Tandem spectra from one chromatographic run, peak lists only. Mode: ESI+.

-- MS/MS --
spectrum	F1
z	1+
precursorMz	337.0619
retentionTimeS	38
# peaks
337.062 1000 / 204.025 217 / 279.057 120 / 132.003 102 / 203.077 94 /
175.046 54 / 247.067 53 / 138.053 47 / 233.051 44 / 217.056 42 /
178.009 39 / 221.088 39 / 146.019 34 / 317.057 26 / 261.046 22 /
164.030 19 / 62.982 18 / 160.035 18 / 235.067 14 / 265.065 13 /
221.053 12 / 182.043 11

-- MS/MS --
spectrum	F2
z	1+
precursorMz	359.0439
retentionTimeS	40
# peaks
359.044 1000 / 269.049 352 / 287.060 115 / 199.991 112 / 204.025 112 /
301.039 97 / 255.033 74 / 339.038 70 / 257.049 58 / 132.004 51 /
62.982 44 / 138.053 35 / 226.007 33 / 315.053 32 / 146.019 28 /
134.020 25 / 160.035 17 / 175.045 15 / 132.077 15 / 271.067 14 /
189.061 14 / 341.035 13

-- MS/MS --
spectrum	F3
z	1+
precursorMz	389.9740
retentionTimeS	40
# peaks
345.984 1000 / 291.974 609 / 301.994 525 / 389.974 500 / 273.962 490 /
279.005 348 / 132.004 308 / 146.019 206 / 204.941 188 / 218.957 164 /
321.985 108 / 346.023 93 / 253.026 87 / 246.951 83 / 304.981 65 /
247.985 64 / 276.015 56 / 165.957 50 / 91.030 45 / 149.992 44 /
223.756 43

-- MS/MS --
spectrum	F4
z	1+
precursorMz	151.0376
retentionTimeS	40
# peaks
128.019 1000 / 100.024 378 / 105.003 179 / 146.030 105 / 110.009 101 /
119.018 97 / 118.035 90 / 86.993 85 / 137.028 82 / 82.014 67 /
56.965 56 / 105.070 41 / 123.081 40 / 95.086 38 / 151.039 38 /
98.976 37 / 109.065 32 / 133.065 31 / 107.086 30 / 98.013 29 /
81.070 28 / 68.983 26

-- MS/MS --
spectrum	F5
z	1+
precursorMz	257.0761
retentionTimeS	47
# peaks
257.075 1000 / 239.064 416 / 216.054 131 / 156.027 36 / 137.983 25

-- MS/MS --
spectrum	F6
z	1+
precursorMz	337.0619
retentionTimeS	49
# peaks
337.062 1000 / 204.025 195 / 279.056 134 / 203.077 102 / 132.003 100 /
317.057 73 / 247.067 63 / 175.045 50 / 138.053 47 / 217.056 40 /
221.088 38 / 233.051 35 / 178.009 33 / 265.065 26 / 146.019 25 /
261.047 22 / 158.997 19 / 164.029 16 / 160.034 15 / 273.004 13 /
72.081 12 / 189.062 12

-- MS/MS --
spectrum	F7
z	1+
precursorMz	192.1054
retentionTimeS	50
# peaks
114.092 1000 / 128.019 320 / 119.049 168 / 119.018 63 / 146.030 42 /
137.028 41 / 100.024 32 / 110.009 27 / 146.045 25 / 100.076 20 /
88.039 18 / 79.022 14 / 128.107 13 / 146.061 12 / 151.035 12 /
98.975 10

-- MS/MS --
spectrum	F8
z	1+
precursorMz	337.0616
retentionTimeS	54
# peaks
337.062 1000 / 204.025 205 / 279.056 156 / 132.003 114 / 203.077 111 /
317.056 95 / 138.053 68 / 233.051 51 / 217.057 51 / 175.046 47 /
146.019 42 / 178.009 41 / 289.062 39 / 247.067 37 / 221.088 34 /
261.047 34 / 160.035 33 / 265.065 24 / 164.030 23 / 215.088 19 /
158.998 17 / 247.784 17

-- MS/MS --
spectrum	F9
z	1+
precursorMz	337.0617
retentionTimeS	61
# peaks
337.062 1000 / 204.025 254 / 279.056 141 / 317.056 136 / 132.003 97 /
203.077 97 / 138.053 61 / 289.062 60 / 175.046 59 / 217.056 39 /
146.019 37 / 247.066 36 / 215.088 34 / 221.088 33 / 233.051 32 /
158.997 31 / 160.035 31 / 197.077 30 / 164.030 29 / 180.960 26 /
112.999 26 / 99.085 25

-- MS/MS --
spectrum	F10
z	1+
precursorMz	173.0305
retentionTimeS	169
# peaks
150.014 1000 / 122.019 544 / 132.004 340 / 99.004 94 / 149.941 43 /
109.101 27 / 155.071 25 / 104.009 21 / 111.044 20 / 67.055 19 /
131.930 19 / 113.060 19 / 127.075 19 / 97.008 18 / 81.070 15 /
173.030 12 / 95.086 12 / 149.981 12 / 85.065 11 / 90.903 10 /
129.055 10

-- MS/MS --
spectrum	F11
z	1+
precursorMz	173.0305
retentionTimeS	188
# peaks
150.014 1000 / 122.019 514 / 132.004 358 / 99.003 81 / 149.941 44 /
104.009 22 / 127.076 20 / 113.060 19 / 97.008 19 / 109.101 19 /
67.055 17 / 131.930 14 / 113.964 13 / 155.071 13 / 145.101 12 /
99.044 11 / 173.030 11 / 97.065 10

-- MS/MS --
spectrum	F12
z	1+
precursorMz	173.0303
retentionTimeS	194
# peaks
150.014 1000 / 122.019 539 / 132.004 358 / 99.003 89 / 149.941 37 /
109.101 23 / 131.930 22 / 127.075 21 / 173.030 17 / 104.009 17 /
95.086 16 / 97.008 15 / 113.060 15 / 145.101 15 / 67.055 14 /
155.071 13 / 113.964 12 / 90.903 12

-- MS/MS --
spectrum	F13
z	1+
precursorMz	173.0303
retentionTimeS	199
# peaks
150.014 1000 / 122.019 498 / 132.004 319 / 99.003 77 / 149.941 24 /
104.009 18 / 109.101 16 / 97.008 15 / 127.075 14 / 85.065 12 /
113.964 11 / 90.903 11 / 113.060 10

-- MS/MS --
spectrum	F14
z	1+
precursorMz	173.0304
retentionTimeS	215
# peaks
150.014 1000 / 122.019 546 / 132.004 327 / 99.003 91 / 104.009 30 /
149.941 27 / 109.101 21 / 97.008 19 / 127.075 18 / 131.930 14 /
95.086 13 / 173.031 13 / 85.065 12 / 67.055 11 / 113.060 11

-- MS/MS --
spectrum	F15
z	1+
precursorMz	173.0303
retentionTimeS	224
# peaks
150.014 1000 / 122.019 492 / 132.004 345 / 99.003 95 / 104.009 27 /
149.940 25 / 109.101 22 / 97.008 19 / 127.076 17 / 173.030 15 /
67.055 15 / 155.071 11 / 80.993 11 / 113.964 10 / 95.086 10

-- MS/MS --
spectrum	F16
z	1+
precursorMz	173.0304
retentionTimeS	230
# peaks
150.014 1000 / 122.019 532 / 132.004 331 / 99.003 85 / 109.102 35 /
149.941 29 / 104.009 20 / 131.930 17 / 97.008 14 / 127.076 12 /
67.055 11 / 149.981 11 / 85.065 11 / 148.977 11 / 113.060 11

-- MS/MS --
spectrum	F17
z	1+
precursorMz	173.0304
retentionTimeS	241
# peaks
150.014 1000 / 122.019 540 / 132.004 320 / 99.003 97 / 149.941 22 /
109.101 20 / 104.009 19 / 97.008 14 / 173.031 14 / 127.075 11 /
67.055 11 / 149.981 10 / 148.978 10

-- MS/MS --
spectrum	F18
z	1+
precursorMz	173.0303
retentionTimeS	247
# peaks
150.014 1000 / 122.019 537 / 132.004 340 / 99.003 91 / 97.008 21 /
149.940 21 / 109.101 21 / 104.009 20 / 173.031 14

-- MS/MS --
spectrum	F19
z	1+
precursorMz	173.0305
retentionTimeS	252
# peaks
150.014 1000 / 122.019 521 / 132.004 336 / 99.003 96 / 173.030 20 /
104.009 17 / 149.941 16 / 109.101 15 / 97.008 14 / 113.060 12 /
149.980 12 / 127.076 12 / 145.035 11 / 80.993 10 / 95.086 10

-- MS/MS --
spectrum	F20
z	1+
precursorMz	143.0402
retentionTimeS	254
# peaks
79.018 1000 / 88.023 545 / 70.013 208 / 56.965 107 / 120.024 93 /
97.029 24 / 97.008 16 / 61.008 15 / 102.013 13

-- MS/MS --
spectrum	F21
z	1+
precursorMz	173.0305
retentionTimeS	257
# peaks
150.014 1000 / 122.019 522 / 132.004 333 / 99.003 84 / 109.101 23 /
104.008 21 / 173.030 19 / 97.008 17 / 149.941 14 / 127.076 11 /
145.101 11 / 95.086 11 / 149.980 10 / 80.993 10

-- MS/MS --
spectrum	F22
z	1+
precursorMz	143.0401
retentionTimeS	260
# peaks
79.018 1000 / 88.023 469 / 70.013 244 / 56.965 106 / 120.024 61 /
97.029 18 / 61.008 16 / 97.008 10

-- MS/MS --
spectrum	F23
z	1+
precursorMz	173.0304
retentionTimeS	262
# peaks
150.014 1000 / 122.019 546 / 132.004 327 / 99.003 95 / 104.009 21 /
109.101 19 / 173.031 17 / 97.008 15 / 149.941 11 / 127.076 10

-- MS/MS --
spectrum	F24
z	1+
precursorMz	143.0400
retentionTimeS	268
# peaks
79.018 1000 / 88.023 495 / 70.013 226 / 56.965 104 / 120.024 77 /
97.029 20 / 61.008 14 / 97.008 12 / 102.013 12

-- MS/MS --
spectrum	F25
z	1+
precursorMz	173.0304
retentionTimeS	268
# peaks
150.014 1000 / 122.019 525 / 132.004 322 / 99.003 98 / 104.009 18 /
173.030 18 / 149.940 17 / 109.102 16 / 97.008 15 / 149.980 12 /
131.930 11

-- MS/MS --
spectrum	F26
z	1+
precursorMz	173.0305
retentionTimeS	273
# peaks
150.014 1000 / 122.019 528 / 132.004 353 / 99.003 88 / 173.030 21 /
97.008 21 / 104.008 19 / 149.941 14 / 95.086 14 / 109.101 13 /
149.979 12 / 145.036 11 / 80.993 11 / 127.075 11

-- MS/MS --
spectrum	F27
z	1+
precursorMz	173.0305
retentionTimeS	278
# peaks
150.014 1000 / 122.019 557 / 132.004 331 / 99.003 83 / 97.008 19 /
104.008 18 / 173.030 16 / 149.940 12 / 67.055 11 / 109.101 10

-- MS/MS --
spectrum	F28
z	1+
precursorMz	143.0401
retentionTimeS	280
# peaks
79.018 1000 / 88.023 498 / 70.013 227 / 56.965 114 / 120.024 67 /
97.029 20 / 61.008 14 / 102.013 12 / 97.008 11

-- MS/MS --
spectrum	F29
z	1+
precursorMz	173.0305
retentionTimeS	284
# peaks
150.014 1000 / 122.019 514 / 132.004 343 / 99.003 79 / 173.030 23 /
138.026 20 / 104.009 17 / 97.008 16 / 109.101 12 / 149.941 10 /
67.055 10

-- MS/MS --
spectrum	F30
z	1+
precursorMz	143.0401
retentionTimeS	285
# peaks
79.018 1000 / 88.023 484 / 70.013 234 / 56.965 89 / 120.024 72 /
97.029 19 / 61.008 16 / 102.013 12 / 97.008 11

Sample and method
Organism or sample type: Mus musculus
Mass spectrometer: Q Exactive
Preparation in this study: Microflow LC on a Q Exactive.
Study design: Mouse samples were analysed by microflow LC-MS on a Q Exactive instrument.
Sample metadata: method: microflow LC, Q Exactive
Data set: 07192021 samples QE data
